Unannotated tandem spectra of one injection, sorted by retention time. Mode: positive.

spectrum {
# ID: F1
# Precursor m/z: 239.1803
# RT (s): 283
98.9369 / 1000
105.0345 / 29
116.9509 / 367
134.9648 / 107
147.0873 / 23
152.9766 / 63
158.9676 / 22
176.9846 / 22
}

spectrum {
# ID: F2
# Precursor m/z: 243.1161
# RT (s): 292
70.0213 / 42
98.9372 / 1000
100.9467 / 22
103.0165 / 35
116.9508 / 487
120.0459 / 120
124.0525 / 57
134.9649 / 117
152.9776 / 73
153.0364 / 30
154.0440 / 99
194.9946 / 22
243.1166 / 38
}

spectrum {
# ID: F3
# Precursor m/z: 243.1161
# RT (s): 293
98.0224 / 40
98.9372 / 1000
100.9339 / 33
102.9310 / 33
116.9502 / 295
120.0453 / 124
124.0530 / 48
134.9647 / 186
152.9775 / 88
154.0433 / 86
172.0813 / 28
194.9935 / 32
243.1177 / 27
}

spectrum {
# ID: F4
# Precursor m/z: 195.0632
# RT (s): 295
69.0006 / 20
70.0205 / 14
81.0024 / 11
83.0193 / 95
98.0215 / 26
109.0028 / 66
110.0352 / 301
111.0192 / 23
111.0381 / 19
123.0088 / 207
124.0785 / 16
132.9286 / 15
138.0345 / 1000
139.0372 / 64
150.9398 / 17
154.0437 / 21
169.1057 / 13
195.0633 / 227
}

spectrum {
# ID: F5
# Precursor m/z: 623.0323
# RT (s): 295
125.9579 / 38
269.9203 / 39
287.9316 / 43
289.9292 / 58
290.9108 / 38
291.9216 / 38
311.9329 / 39
329.9438 / 42
331.9413 / 118
333.9369 / 41
349.9519 / 40
351.9488 / 77
353.9446 / 37
373.9549 / 44
393.9619 / 233
395.9574 / 45
413.9695 / 134
415.9643 / 136
455.9822 / 180
457.9757 / 74
475.9885 / 213
477.9840 / 374
478.9860 / 49
540.0038 / 1000
541.0050 / 92
558.0155 / 325
623.0319 / 950
}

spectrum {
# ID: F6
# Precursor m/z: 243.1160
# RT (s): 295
98.0213 / 73
98.9371 / 1000
100.9365 / 52
116.9513 / 356
120.0463 / 136
124.0552 / 76
134.9636 / 254
154.0443 / 86
172.0836 / 37
243.1135 / 49
}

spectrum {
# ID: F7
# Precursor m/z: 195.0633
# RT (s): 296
69.0009 / 16
70.0210 / 19
72.8938 / 12
82.0113 / 15
83.0188 / 83
98.0222 / 20
109.0024 / 59
110.0345 / 332
111.0198 / 14
111.0375 / 11
123.0086 / 195
124.0104 / 17
124.0772 / 17
132.9264 / 24
138.0344 / 1000
139.0371 / 83
150.9382 / 15
153.0359 / 11
154.0447 / 28
163.0327 / 13
195.0630 / 236
}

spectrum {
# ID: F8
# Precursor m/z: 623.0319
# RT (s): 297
125.9581 / 36
245.9174 / 41
269.9205 / 42
289.9275 / 77
290.9100 / 44
291.9254 / 45
309.9385 / 34
311.9314 / 34
329.9438 / 35
331.9414 / 145
333.9368 / 37
349.9518 / 34
351.9484 / 99
353.9437 / 51
371.9586 / 36
373.9544 / 51
391.9653 / 36
393.9608 / 244
395.9574 / 35
413.9686 / 132
415.9651 / 135
455.9809 / 237
457.9779 / 62
475.9882 / 206
477.9836 / 358
478.9826 / 43
540.0029 / 972
541.0059 / 93
558.0146 / 320
559.0184 / 36
623.0316 / 1000
}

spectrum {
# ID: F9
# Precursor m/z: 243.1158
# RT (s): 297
98.0207 / 60
98.9371 / 1000
103.0164 / 48
116.9508 / 359
120.0461 / 161
124.0541 / 51
134.9652 / 222
152.9769 / 137
154.0446 / 67
}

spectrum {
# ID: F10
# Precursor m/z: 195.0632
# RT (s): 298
69.0003 / 31
70.0208 / 14
72.0361 / 12
83.0188 / 84
98.0219 / 24
109.0035 / 53
110.0351 / 295
111.0183 / 25
123.0084 / 176
124.0780 / 19
138.0344 / 1000
139.0378 / 66
150.9404 / 15
154.0433 / 31
195.0627 / 232
}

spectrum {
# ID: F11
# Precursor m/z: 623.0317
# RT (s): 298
125.9578 / 45
267.9235 / 37
269.9201 / 55
287.9333 / 39
289.9289 / 79
290.9115 / 46
291.9243 / 43
311.9346 / 36
329.9475 / 38
331.9417 / 140
333.9370 / 42
351.9492 / 97
352.9339 / 36
373.9545 / 39
393.9621 / 260
395.9584 / 55
413.9683 / 158
415.9654 / 128
455.9822 / 197
457.9807 / 49
475.9886 / 228
477.9839 / 399
478.9854 / 42
540.0034 / 1000
541.0046 / 104
558.0159 / 348
623.0314 / 916
}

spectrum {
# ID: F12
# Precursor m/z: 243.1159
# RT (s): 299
98.0201 / 100
98.9369 / 1000
103.0142 / 71
116.9503 / 541
117.9538 / 46
120.0459 / 183
124.0541 / 55
134.9647 / 257
152.9784 / 76
154.0459 / 103
}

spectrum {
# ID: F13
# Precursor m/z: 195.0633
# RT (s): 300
69.0010 / 27
70.0191 / 17
83.0190 / 101
98.0210 / 29
109.0026 / 61
110.0350 / 302
111.0195 / 20
111.0387 / 24
123.0086 / 173
124.0802 / 15
138.0345 / 1000
139.0377 / 89
150.9391 / 18
154.0441 / 34
195.0634 / 247
}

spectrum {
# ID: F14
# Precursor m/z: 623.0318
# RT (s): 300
245.9169 / 38
269.9206 / 57
287.9323 / 50
289.9265 / 72
290.9119 / 55
291.9224 / 42
311.9350 / 43
329.9430 / 40
331.9404 / 138
333.9373 / 59
349.9511 / 34
351.9478 / 109
353.9448 / 56
373.9537 / 54
391.9666 / 36
393.9627 / 218
395.9586 / 49
413.9687 / 132
415.9652 / 123
455.9806 / 207
457.9786 / 69
475.9886 / 253
477.9843 / 421
540.0036 / 1000
541.0090 / 88
558.0143 / 331
559.0193 / 37
623.0317 / 916
}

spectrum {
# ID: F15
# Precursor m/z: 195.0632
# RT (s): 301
69.0001 / 44
70.0206 / 16
72.0375 / 11
83.0189 / 64
96.9992 / 15
98.0216 / 27
109.0036 / 50
110.0350 / 299
111.0188 / 13
111.0392 / 17
123.0086 / 202
138.0344 / 1000
139.0373 / 67
150.9385 / 19
153.0380 / 11
154.0430 / 28
195.0627 / 236
}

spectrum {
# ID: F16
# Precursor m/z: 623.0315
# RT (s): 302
125.9583 / 33
269.9222 / 37
287.9321 / 45
289.9284 / 71
290.9128 / 47
291.9245 / 38
309.9379 / 33
311.9339 / 38
329.9456 / 48
331.9411 / 102
333.9355 / 35
351.9489 / 103
353.9447 / 54
373.9536 / 47
393.9626 / 252
395.9573 / 37
413.9691 / 150
415.9648 / 137
455.9814 / 187
457.9772 / 58
475.9880 / 216
477.9842 / 388
478.9832 / 34
540.0033 / 1000
541.0071 / 86
558.0151 / 304
559.0211 / 34
623.0320 / 921
}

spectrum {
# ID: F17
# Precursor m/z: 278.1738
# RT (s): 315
91.0144 / 50
103.0173 / 31
105.0312 / 115
117.0358 / 57
120.9942 / 115
148.9933 / 1000
149.9960 / 116
155.0557 / 103
178.0524 / 50
179.0571 / 73
191.0592 / 234
192.0669 / 35
193.0790 / 32
203.0602 / 73
205.0780 / 123
217.0796 / 27
218.0871 / 143
233.1111 / 174
278.1748 / 87
}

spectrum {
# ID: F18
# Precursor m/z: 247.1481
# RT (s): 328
98.0221 / 50
120.0445 / 119
124.0534 / 1000
148.0564 / 203
154.0440 / 124
}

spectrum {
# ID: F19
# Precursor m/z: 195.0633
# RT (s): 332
69.0008 / 12
70.0200 / 28
72.0361 / 19
82.0103 / 17
83.0190 / 103
98.0227 / 31
109.0033 / 55
110.0351 / 292
111.0362 / 17
123.0088 / 192
132.9248 / 31
136.0199 / 10
138.0344 / 1000
139.0379 / 44
154.0429 / 24
195.0623 / 265
}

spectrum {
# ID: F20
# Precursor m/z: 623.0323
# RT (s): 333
125.9586 / 46
245.9169 / 52
269.9205 / 53
287.9312 / 53
289.9289 / 81
290.9120 / 53
291.9229 / 49
311.9325 / 39
329.9464 / 50
331.9412 / 143
333.9372 / 59
351.9475 / 116
352.9349 / 37
353.9426 / 52
373.9548 / 43
393.9605 / 259
395.9590 / 47
413.9689 / 164
415.9651 / 138
455.9821 / 228
457.9765 / 50
475.9893 / 222
477.9841 / 428
478.9834 / 42
493.9989 / 39
540.0037 / 1000
541.0031 / 113
558.0143 / 324
559.0126 / 36
623.0306 / 880
}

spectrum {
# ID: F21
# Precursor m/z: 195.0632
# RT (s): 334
69.0003 / 33
81.0047 / 14
82.0102 / 11
83.0192 / 88
98.0230 / 36
100.0383 / 15
109.0023 / 29
110.0350 / 288
111.0186 / 13
123.0090 / 167
124.0786 / 29
138.0342 / 1000
139.0379 / 63
154.0428 / 44
195.0630 / 249
}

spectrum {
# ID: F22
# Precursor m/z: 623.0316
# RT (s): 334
245.9167 / 41
269.9194 / 67
287.9316 / 48
289.9266 / 66
290.9116 / 55
329.9435 / 53
331.9408 / 141
351.9480 / 86
352.9312 / 45
353.9439 / 58
373.9568 / 42
393.9619 / 263
395.9580 / 52
413.9685 / 164
415.9645 / 132
455.9820 / 226
457.9798 / 50
475.9900 / 212
477.9833 / 370
478.9821 / 49
540.0032 / 1000
541.0049 / 100
558.0140 / 347
602.0229 / 37
623.0305 / 991
}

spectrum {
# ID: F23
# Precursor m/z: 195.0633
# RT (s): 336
69.0007 / 25
70.0204 / 16
81.0023 / 18
82.0091 / 14
83.0191 / 140
95.0092 / 11
97.0039 / 12
98.0215 / 49
109.0039 / 48
110.0349 / 284
111.0206 / 27
123.0089 / 182
124.0100 / 13
138.0343 / 1000
139.0367 / 51
154.0445 / 40
195.0632 / 211
}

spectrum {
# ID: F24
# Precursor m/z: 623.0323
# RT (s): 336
228.9620 / 38
269.9177 / 52
287.9330 / 48
289.9264 / 66
290.9123 / 38
291.9246 / 51
331.9402 / 102
351.9488 / 87
353.9438 / 69
373.9543 / 47
393.9609 / 251
395.9593 / 41
413.9696 / 142
415.9637 / 115
455.9814 / 208
457.9787 / 54
475.9880 / 207
477.9850 / 395
540.0037 / 1000
541.0058 / 105
558.0150 / 335
559.0176 / 35
623.0309 / 907
}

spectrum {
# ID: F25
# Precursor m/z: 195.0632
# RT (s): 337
69.0005 / 19
70.0221 / 29
81.0023 / 13
83.0189 / 72
98.0207 / 43
100.0390 / 12
108.0186 / 14
109.0032 / 50
110.0348 / 258
111.0202 / 20
111.0390 / 14
123.0088 / 168
124.0779 / 13
138.0344 / 1000
139.0360 / 52
153.0381 / 12
154.0432 / 27
195.0629 / 235
}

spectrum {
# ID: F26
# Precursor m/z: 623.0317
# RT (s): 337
228.9607 / 37
269.9190 / 57
287.9328 / 45
289.9263 / 89
290.9133 / 59
291.9236 / 41
309.9366 / 38
311.9358 / 40
329.9427 / 50
331.9407 / 126
351.9486 / 86
353.9437 / 47
373.9539 / 47
393.9618 / 221
395.9569 / 46
413.9669 / 131
415.9647 / 134
455.9813 / 209
457.9774 / 69
475.9876 / 242
477.9846 / 445
478.9821 / 49
540.0034 / 1000
541.0054 / 98
558.0144 / 284
623.0326 / 971
}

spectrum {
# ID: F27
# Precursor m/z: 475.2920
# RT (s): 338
104.9549 / 48
174.9890 / 16
186.9739 / 15
228.9591 / 14
251.0278 / 1000
252.0313 / 185
253.0328 / 27
269.0425 / 32
307.0949 / 966
308.0996 / 176
309.1003 / 23
325.1130 / 24
363.1606 / 696
364.1664 / 189
365.1656 / 15
419.2260 / 58
420.2278 / 14
}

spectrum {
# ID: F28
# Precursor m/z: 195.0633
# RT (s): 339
69.0011 / 19
70.0204 / 15
83.0189 / 131
98.0230 / 43
109.0046 / 51
110.0348 / 271
111.0195 / 18
111.0386 / 19
123.0082 / 259
124.0134 / 13
124.0797 / 15
138.0350 / 1000
139.0377 / 66
142.9219 / 11
152.0768 / 14
153.0337 / 12
154.0450 / 25
169.1043 / 15
195.0615 / 243
}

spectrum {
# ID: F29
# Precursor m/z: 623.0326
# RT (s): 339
125.9575 / 36
228.9630 / 52
245.9169 / 39
269.9199 / 51
274.9166 / 36
289.9277 / 65
290.9119 / 40
291.9233 / 37
309.9398 / 46
329.9472 / 42
331.9419 / 153
333.9380 / 47
351.9486 / 92
352.9330 / 39
353.9451 / 48
371.9590 / 35
373.9544 / 40
391.9655 / 36
393.9622 / 247
395.9594 / 46
413.9695 / 159
415.9645 / 114
455.9807 / 232
457.9790 / 71
475.9880 / 245
477.9838 / 368
478.9833 / 61
540.0035 / 1000
541.0079 / 119
558.0157 / 332
559.0187 / 54
623.0316 / 884
}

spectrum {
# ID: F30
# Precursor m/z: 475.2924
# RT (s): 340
80.9054 / 13
104.9542 / 63
123.0437 / 15
147.0864 / 18
174.9959 / 13
186.9704 / 42
228.9632 / 15
251.0284 / 933
252.0320 / 135
253.0360 / 13
269.0417 / 31
307.0948 / 1000
308.0979 / 182
309.1045 / 35
325.1080 / 22
363.1614 / 556
364.1657 / 114
365.1672 / 25
419.2211 / 14
}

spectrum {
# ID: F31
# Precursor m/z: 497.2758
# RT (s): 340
104.9544 / 152
172.9547 / 37
182.9267 / 53
186.9703 / 126
254.9642 / 49
385.1494 / 33
441.2087 / 345
442.2080 / 73
497.2743 / 1000
}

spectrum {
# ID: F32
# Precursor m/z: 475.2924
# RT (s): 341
104.9550 / 35
128.9220 / 23
147.0842 / 17
172.9529 / 25
186.9696 / 61
228.9611 / 51
251.0282 / 1000
252.0322 / 106
269.0405 / 19
307.0942 / 816
308.0972 / 162
309.1061 / 23
363.1614 / 811
364.1647 / 123
365.1639 / 19
419.2267 / 60
}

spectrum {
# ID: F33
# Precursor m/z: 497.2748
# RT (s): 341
104.9543 / 174
128.9193 / 43
172.9520 / 86
186.9707 / 154
195.0671 / 52
254.9642 / 52
264.9355 / 51
268.9806 / 98
365.1515 / 38
441.2085 / 272
442.2086 / 145
443.2112 / 42
497.2757 / 1000
}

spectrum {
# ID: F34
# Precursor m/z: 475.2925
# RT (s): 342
104.9555 / 57
147.0884 / 19
186.9739 / 19
228.9620 / 26
251.0274 / 1000
252.0317 / 163
307.0953 / 806
308.0981 / 114
325.1088 / 28
363.1608 / 521
364.1673 / 146
365.1678 / 24
419.2258 / 28
}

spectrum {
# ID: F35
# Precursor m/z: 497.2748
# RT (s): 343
104.9538 / 144
128.9196 / 42
166.9806 / 42
186.9694 / 177
441.2110 / 302
442.2166 / 89
443.2153 / 41
497.2736 / 1000
}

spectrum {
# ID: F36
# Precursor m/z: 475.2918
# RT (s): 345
104.9562 / 47
147.0895 / 34
186.9690 / 71
228.9626 / 57
251.0281 / 1000
252.0316 / 117
253.0477 / 25
269.0477 / 19
307.0944 / 833
308.0984 / 158
363.1610 / 678
364.1624 / 132
365.1698 / 18
}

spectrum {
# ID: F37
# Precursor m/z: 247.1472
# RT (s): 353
83.0218 / 56
107.0230 / 103
120.0454 / 86
124.0533 / 1000
125.0541 / 47
148.0573 / 151
149.0591 / 62
154.0431 / 61
165.0843 / 83
166.9937 / 49
}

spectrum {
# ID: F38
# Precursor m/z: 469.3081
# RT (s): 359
90.9347 / 37
104.9550 / 113
166.9795 / 56
172.9500 / 40
184.8643 / 61
186.9699 / 123
228.9649 / 37
469.3080 / 1000
}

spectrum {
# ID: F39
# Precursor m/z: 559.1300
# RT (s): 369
104.9559 / 67
128.9226 / 91
172.9509 / 38
176.0403 / 45
184.8672 / 71
186.9699 / 61
223.0428 / 46
228.9619 / 350
244.9304 / 46
246.9340 / 39
301.1969 / 52
357.0541 / 38
519.2479 / 39
559.1255 / 1000
}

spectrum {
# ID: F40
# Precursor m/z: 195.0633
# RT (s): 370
69.0012 / 21
70.0200 / 16
83.0189 / 72
98.0213 / 25
107.0109 / 17
108.0171 / 18
109.0049 / 22
110.0350 / 223
111.0181 / 16
123.0084 / 167
138.0345 / 1000
139.0379 / 96
154.0437 / 19
195.0629 / 264
}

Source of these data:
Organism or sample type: Paenibacillus
Mass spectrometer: impact HD
Medium: BHI
Material: bacterial culture extract
Time: 96 h
Study: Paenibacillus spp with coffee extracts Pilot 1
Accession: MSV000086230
